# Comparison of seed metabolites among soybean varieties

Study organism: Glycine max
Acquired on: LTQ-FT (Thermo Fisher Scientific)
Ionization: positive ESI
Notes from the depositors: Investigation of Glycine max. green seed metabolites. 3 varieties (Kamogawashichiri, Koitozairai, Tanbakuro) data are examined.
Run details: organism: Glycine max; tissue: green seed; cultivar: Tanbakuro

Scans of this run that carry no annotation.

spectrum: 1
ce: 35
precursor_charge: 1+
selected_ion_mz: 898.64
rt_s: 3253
mz_values: [427.26, 621.31, 699.77, 768.38, 775.39, 783.62, 784.60, 803.81, 879.28, 882.15]
intensity_values: [366, 363, 391, 351, 512, 457, 397, 344, 999, 507]

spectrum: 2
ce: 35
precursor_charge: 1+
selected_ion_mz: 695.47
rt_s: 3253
mz_values: [595.49, 596.72, 597.60, 598.56, 607.38, 608.29, 663.40, 664.38, 665.35, 677.47]
intensity_values: [152, 141, 999, 352, 55, 40, 693, 344, 63, 50]

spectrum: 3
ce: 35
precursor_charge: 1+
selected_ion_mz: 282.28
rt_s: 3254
mz_values: [135.14, 149.17, 163.23, 170.18, 184.18, 198.19, 247.28, 248.31, 265.25, 266.29]
intensity_values: [84, 102, 65, 50, 58, 59, 831, 159, 999, 144]

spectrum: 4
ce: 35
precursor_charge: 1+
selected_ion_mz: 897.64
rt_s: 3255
mz_values: [374.41, 474.50, 669.41, 723.71, 767.57, 768.26, 777.27, 799.37, 838.45, 845.93]
intensity_values: [484, 460, 468, 480, 999, 471, 576, 648, 693, 722]

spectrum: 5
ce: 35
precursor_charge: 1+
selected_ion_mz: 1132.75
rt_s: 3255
mz_values: [665.31, 1043.44, 1101.46, 1102.49]
intensity_values: [37, 44, 999, 27]

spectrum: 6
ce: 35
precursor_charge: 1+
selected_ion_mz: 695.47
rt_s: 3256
mz_values: [317.41, 595.45, 596.66, 597.54, 598.59, 607.40, 663.39, 664.32, 665.38, 677.50]
intensity_values: [34, 163, 152, 999, 352, 55, 674, 258, 81, 41]

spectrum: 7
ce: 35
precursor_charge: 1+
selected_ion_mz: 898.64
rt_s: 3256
mz_values: [281.50, 307.42, 349.46, 375.90, 487.56, 636.23, 740.76, 767.69, 847.91, 880.74]
intensity_values: [762, 591, 878, 543, 575, 953, 635, 999, 889, 619]

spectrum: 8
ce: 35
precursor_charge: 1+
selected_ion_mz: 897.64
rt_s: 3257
mz_values: [375.85, 380.60, 541.99, 727.80, 760.38, 767.82, 798.79, 799.81, 811.57, 877.63]
intensity_values: [462, 872, 736, 478, 451, 856, 585, 990, 999, 466]

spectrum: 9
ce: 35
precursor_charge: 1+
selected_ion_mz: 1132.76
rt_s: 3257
mz_values: [665.41, 1043.48, 1101.44, 1102.52]
intensity_values: [24, 40, 999, 46]

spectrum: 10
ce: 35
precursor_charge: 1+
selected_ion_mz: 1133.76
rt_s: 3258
mz_values: [1043.32, 1101.43, 1102.48]
intensity_values: [21, 999, 592]

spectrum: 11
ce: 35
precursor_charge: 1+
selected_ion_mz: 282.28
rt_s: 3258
mz_values: [95.14, 135.11, 149.12, 163.24, 177.22, 191.33, 247.27, 248.37, 265.24, 266.32]
intensity_values: [58, 76, 85, 90, 79, 65, 938, 185, 999, 181]

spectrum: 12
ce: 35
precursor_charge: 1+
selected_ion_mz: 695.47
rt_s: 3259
mz_values: [523.45, 595.54, 597.44, 598.58, 607.16, 608.48, 663.32, 664.37, 665.46, 677.19]
intensity_values: [21, 64, 999, 210, 40, 30, 414, 191, 33, 28]
